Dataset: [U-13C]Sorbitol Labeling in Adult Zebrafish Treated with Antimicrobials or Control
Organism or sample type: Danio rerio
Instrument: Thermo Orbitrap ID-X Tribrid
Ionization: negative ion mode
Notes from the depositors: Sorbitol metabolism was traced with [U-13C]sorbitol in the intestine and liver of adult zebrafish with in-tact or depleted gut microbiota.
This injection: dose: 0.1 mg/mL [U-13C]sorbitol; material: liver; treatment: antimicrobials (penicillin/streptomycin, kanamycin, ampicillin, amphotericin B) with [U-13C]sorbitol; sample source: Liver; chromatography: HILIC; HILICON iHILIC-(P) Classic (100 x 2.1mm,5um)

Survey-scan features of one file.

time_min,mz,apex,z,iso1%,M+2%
8.81,124.008,6.3e5,-,-,-
8.81,127.052,3.0e5,1,2,-
8.82,123.903,1.3e5,-,-,-
8.83,145.062,6.0e6,1,0,-
8.83,146.065,3.6e5,1,2,-
8.83,127.052,3.3e5,1,2,-
8.86,74.025,2.2e5,1,1,-
8.88,74.025,2.3e5,1,1,-
8.90,124.008,2.3e5,-,-,-
8.91,74.025,2.0e5,-,-,-
8.92,154.063,2.0e5,-,-,-
8.92,146.066,1.5e5,-,-,-
8.93,119.035,6.0e5,1,2,-
8.95,145.062,1.6e6,-,-,-
8.99,145.062,8.1e5,-,-,-
9.00,141.017,7.0e5,-,-,-
9.01,112.986,3.8e5,1,1,-
9.05,145.062,3.3e5,-,-,-
9.05,123.902,1.5e5,-,-,-
9.06,119.035,5.9e5,-,-,-
9.06,112.986,3.3e5,-,-,-
9.09,141.017,6.4e5,-,-,-
9.10,131.046,1.3e6,1,3,-
9.10,113.036,1.7e5,1,1,2
9.13,123.902,1.4e5,-,-,-
9.14,104.036,1.3e5,-,-,-
9.15,175.025,3.0e6,1,7,1
9.16,131.047,1.2e6,1,0,-
9.16,123.902,1.7e5,-,-,-
9.17,119.035,5.0e5,-,-,-
9.18,104.036,4.4e5,-,-,-
9.18,112.986,3.4e5,-,-,-
9.22,123.902,1.9e5,-,-,-
9.24,104.036,7.5e5,1,1,1
9.24,131.046,2.2e5,-,-,-
9.27,104.035,6.9e5,-,-,-
9.29,119.035,6.7e5,1,2,-
9.29,112.986,3.9e5,-,-,-
9.29,123.902,1.7e5,-,-,-
9.30,341.110,1.3e5,1,7,1
9.31,110.985,1.4e5,-,-,-
9.33,119.035,7.1e5,-,-,-
9.33,112.986,4.0e5,1,0,-
9.33,155.002,1.4e5,-,-,-
9.39,119.035,7.6e5,-,-,-
9.43,119.035,7.5e5,1,3,-
9.49,174.089,4.3e5,1,3,-
9.49,131.083,1.7e5,1,2,-
9.51,112.986,3.9e5,-,-,-
9.54,112.986,4.0e5,-,-,-
9.56,239.078,2.7e5,1,3,1
9.56,179.056,1.8e5,1,3,1
9.59,214.049,2.8e5,-,-,-
9.64,119.035,7.8e5,1,3,-
9.67,119.035,7.7e5,-,-,-
9.69,112.986,4.2e5,-,-,-
9.70,346.056,2.1e6,1,11,1
9.72,119.035,7.8e5,-,-,-
9.78,141.017,8.5e5,1,3,-
9.79,112.986,4.1e5,-,-,-
9.82,112.986,3.8e5,1,1,-
9.89,306.077,5.5e6,1,12,4
9.89,119.035,9.3e5,1,2,-
9.90,112.986,2.6e5,-,-,-
9.95,146.046,5.3e6,-,-,-
9.96,128.036,4.0e5,-,-,-
9.96,102.056,2.8e5,-,-,-
9.97,119.035,6.8e5,1,1,-
9.98,242.081,1.3e6,1,3,-
9.98,168.044,6.6e5,1,1,-
9.99,147.050,6.2e5,1,2,-
10.00,119.036,3.5e5,1,2,-
10.02,146.046,1.2e7,1,6,-
10.02,128.036,7.2e5,1,2,-
10.03,102.057,5.2e5,1,1,-
10.05,146.046,1.1e7,1,5,-
10.06,102.056,4.6e5,-,-,-
10.07,112.986,2.4e5,-,-,-
10.08,102.056,4.8e5,-,-,-
10.09,128.036,4.8e5,-,-,-
10.10,146.046,7.7e6,-,-,-
10.11,128.036,3.8e5,1,1,-
10.15,267.073,2.8e5,1,4,1
10.17,112.986,3.6e5,-,-,-
10.19,146.046,2.0e6,-,-,-
10.19,119.035,6.1e5,1,1,-
10.19,112.986,4.0e5,-,-,-
10.19,123.902,1.2e5,-,-,-
10.23,146.046,1.1e6,-,-,-
10.26,119.035,6.4e5,-,-,-
10.27,132.030,1.0e6,-,-,-
10.28,119.035,6.5e5,-,-,-
10.29,146.046,4.4e5,-,-,-
10.31,132.030,1.5e6,1,3,-
10.33,112.986,4.2e5,1,1,-
10.37,132.030,8.7e5,-,-,-
10.39,119.035,7.5e5,-,-,-
10.41,112.986,4.3e5,-,-,-
10.42,132.030,4.1e5,-,-,-
10.43,112.986,4.3e5,-,-,-
